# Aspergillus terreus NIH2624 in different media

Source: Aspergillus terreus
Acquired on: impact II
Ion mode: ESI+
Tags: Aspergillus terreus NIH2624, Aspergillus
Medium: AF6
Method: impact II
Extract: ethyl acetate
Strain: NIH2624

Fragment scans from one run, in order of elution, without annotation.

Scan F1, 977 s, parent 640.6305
Ion m/z:
119.0276 120.0275 131.1025 133.0427 149.0380 155.1199 157.1326 159.9520 171.1493 189.1607 199.1803 211.9837 251.2704 259.2372 269.2603 279.1044 291.9786 295.2775 305.1024 308.7106 311.3091 312.3095 314.3183 329.3206 330.3258 352.6777 372.3139 387.3082 388.3112 479.7229 507.3167 508.3195 509.3236 525.7167 605.4227 606.4343
abundance:
26 13 11 23 10 10 28 10 27 23 13 11 16 21 16 10 10 20 12 10 100 29 10 29 10 12 11 14 13 12 11 21 14 13 41 18

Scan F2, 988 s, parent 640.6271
Ion m/z:
119.0270 133.0462 141.1028 149.0379 151.0173 157.1342 171.1504 173.1295 178.9963 179.1705 213.1547 227.2128 242.2308 259.2391 282.2670 284.2939 291.1227 301.0389 301.2650 311.3093 312.3098 313.2843 324.8458 325.1306 329.3211 330.3222 331.2961 367.1136 398.9444 400.8315 408.9478 429.7547 544.6916 605.4224 607.4288 640.6301
abundance:
42 13 50 37 14 39 47 15 30 13 17 30 16 13 15 14 15 13 15 100 37 23 14 19 92 24 17 18 15 13 14 13 13 21 24 28

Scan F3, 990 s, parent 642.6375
Ion m/z:
114.9982 135.0224 190.1740 230.1055 311.3097 312.3118 329.3197 331.3007 352.8535 371.3097 372.3180 373.3184 385.3251 405.3212 417.8635 430.2382 433.7912 477.2709 507.3147 508.3145 509.3174 509.7534 528.2363 535.6340 562.7409 570.5527 605.4271 606.4249 607.4300 608.4227 622.2231 622.2662 626.4254 639.6284 640.6316 642.6432
abundance:
2 2 3 3 15 4 9 4 2 4 3 4 4 2 3 2 2 2 8 8 6 2 2 2 3 3 14 9 5 3 2 2 2 100 85 4

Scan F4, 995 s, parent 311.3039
Ion m/z:
139.0244 144.9869 151.8706 158.0995 160.9825 161.0899 164.8692 168.0162 168.8650 169.8663 171.8657 172.9422 174.8256 179.9276 180.9039 182.9658 186.8765 190.9299 190.9965 193.9268 200.8618 209.8842 220.9401 221.9941 223.9473 224.8281 224.8516 225.8010 235.8652 236.8265 256.2566 260.9751 263.9013 271.2828 272.8748 274.8735
abundance:
47 45 47 51 54 60 100 47 49 57 43 47 52 53 52 54 45 41 54 39 44 44 43 49 55 61 53 51 53 49 52 60 40 49 40 44

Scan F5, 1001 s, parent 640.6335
Ion m/z:
118.0802 119.0285 120.0259 133.0438 149.0390 157.1332 158.1393 175.1443 179.9984 180.9741 199.1833 213.1973 227.2156 241.2281 245.1215 295.2784 301.0394 311.3098 312.3151 326.1333 329.3200 331.3006 335.9913 350.1994 371.3120 371.7590 409.8719 450.9045 481.7053 488.7800 507.3179 508.3181 525.6859 605.4265 606.4272 607.4267
abundance:
11 33 14 21 19 22 13 12 16 11 14 32 21 11 12 35 12 100 37 24 75 15 12 11 13 13 11 13 11 17 17 13 12 22 45 15

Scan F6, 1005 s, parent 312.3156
Ion m/z:
145.9490 146.0158 155.0990 183.0307 185.8870 196.0081 200.9618 221.1844 222.8528 223.8462 226.8261 239.1435 242.8412 249.8464 249.9026 250.2118 250.8274 250.8971 251.1930 254.0840 256.2591 257.2649 263.9322 267.1254 267.8555 270.9643 271.1748 271.2650 271.7975 272.8759 277.1734 286.8743 286.9253 292.9704 293.0774 295.2037
abundance:
23 21 25 23 58 24 24 21 23 21 27 22 23 22 27 22 38 27 21 29 100 22 29 24 32 22 22 21 36 56 23 23 27 30 22 28

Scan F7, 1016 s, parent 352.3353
Ion m/z:
127.0873 129.1025 141.1028 143.1186 153.1573 157.1349 167.1739 171.1498 175.1465 185.1655 199.1813 203.1762 213.1982 214.1975 217.1925 227.2139 231.2091 241.2311 255.2470 259.2394 269.2614 281.2628 283.2765 284.2805 301.2877 309.2934 310.2947 311.3098 312.3122 313.3093 328.3070 329.3209 330.3234 331.3229 347.3302 352.3376
abundance:
4 2 2 4 2 4 2 3 2 4 4 3 5 1 1 2 1 3 2 2 2 2 3 2 2 7 2 100 26 5 1 64 15 2 1 36
